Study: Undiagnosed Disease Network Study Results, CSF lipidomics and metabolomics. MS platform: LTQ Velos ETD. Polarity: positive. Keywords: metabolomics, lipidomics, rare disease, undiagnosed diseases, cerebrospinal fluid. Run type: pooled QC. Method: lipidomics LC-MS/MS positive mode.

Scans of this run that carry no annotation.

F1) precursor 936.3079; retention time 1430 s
681.2098:4 607.1668:6 533.1452:4 459.1849:6 445.1125:6 429.1317:5 385.1955:6 371.0753:11 355.0855:9 340.9710:4 311.0865:13 281.0214:4 237.0480:100 207.0701:5

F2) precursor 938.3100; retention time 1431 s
311.0983:5 239.0764:19 238.0804:25 237.0799:100 223.0646:4 221.0852:2 207.0686:3 149.0457:2

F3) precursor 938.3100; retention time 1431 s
683.2329:7 609.1133:5 460.1655:6 445.1674:7 373.0671:7 372.1328:7 371.1109:11 357.0641:5 355.0951:9 313.1536:5 311.1329:11 239.0435:25 238.0556:33 237.0390:100

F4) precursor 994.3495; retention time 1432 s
903.2796:100 902.6096:14 889.1459:3 681.1396:6 607.1932:3 429.0566:7 355.0349:4 311.0589:2 237.0561:10

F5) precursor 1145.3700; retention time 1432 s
1127.3528:38 1102.9225:38 1095.8240:59 1085.8345:27 1060.8911:30 1057.0243:100 1035.5409:27 1031.5864:27 1028.8463:62 923.0016:29 801.5137:42 729.0330:43 628.4780:45 586.6254:64

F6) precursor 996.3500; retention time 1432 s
355.0716:3 311.0983:5 281.0516:3 239.0765:17 238.0806:25 237.0799:100 225.0438:6 224.0650:3 223.0643:15 221.0846:3 207.0689:3 207.0332:2 163.0607:5

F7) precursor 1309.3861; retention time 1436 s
1275.4713:29 1261.3799:100 1260.5732:60 1259.4304:13 1222.0679:13 504.1553:22 503.1358:21 431.1284:14 430.1207:20 429.1225:42 356.0792:13 355.0579:37 341.0968:15 281.0455:13

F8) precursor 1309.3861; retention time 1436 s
1274.2482:21 1260.0310:100 1258.5404:10 1243.9702:5 1221.0734:9 577.0844:6 504.1098:13 503.0811:19 430.0827:17 429.0651:25 355.9490:12 355.0264:35 341.0424:8 281.0932:8

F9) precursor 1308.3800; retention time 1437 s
1273.4258:31 1259.2864:100 1258.3958:43 1257.2366:8 1243.1322:12 1021.2036:8 799.2797:7 577.1086:12 503.1514:57 429.1480:68 355.0604:67 341.0903:18 325.0469:9 281.1210:11

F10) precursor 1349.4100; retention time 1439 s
1322.3846:27 1314.1785:14 1261.2998:100 1199.4744:43 1127.3657:19 1114.2269:8 1045.5306:11 904.1898:15 781.2021:6 763.6942:14 678.1575:8

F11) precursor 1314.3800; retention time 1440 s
1279.3240:28 1265.2693:100

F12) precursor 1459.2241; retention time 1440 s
1443.1278:22 1427.1483:19 1425.2740:54 1424.3275:19 1411.2494:43 1410.4032:14 1353.1514:41 1352.2812:13 1337.1456:100 1336.1960:26 1323.1306:36 1322.5012:14 1249.1588:29 1235.0670:12
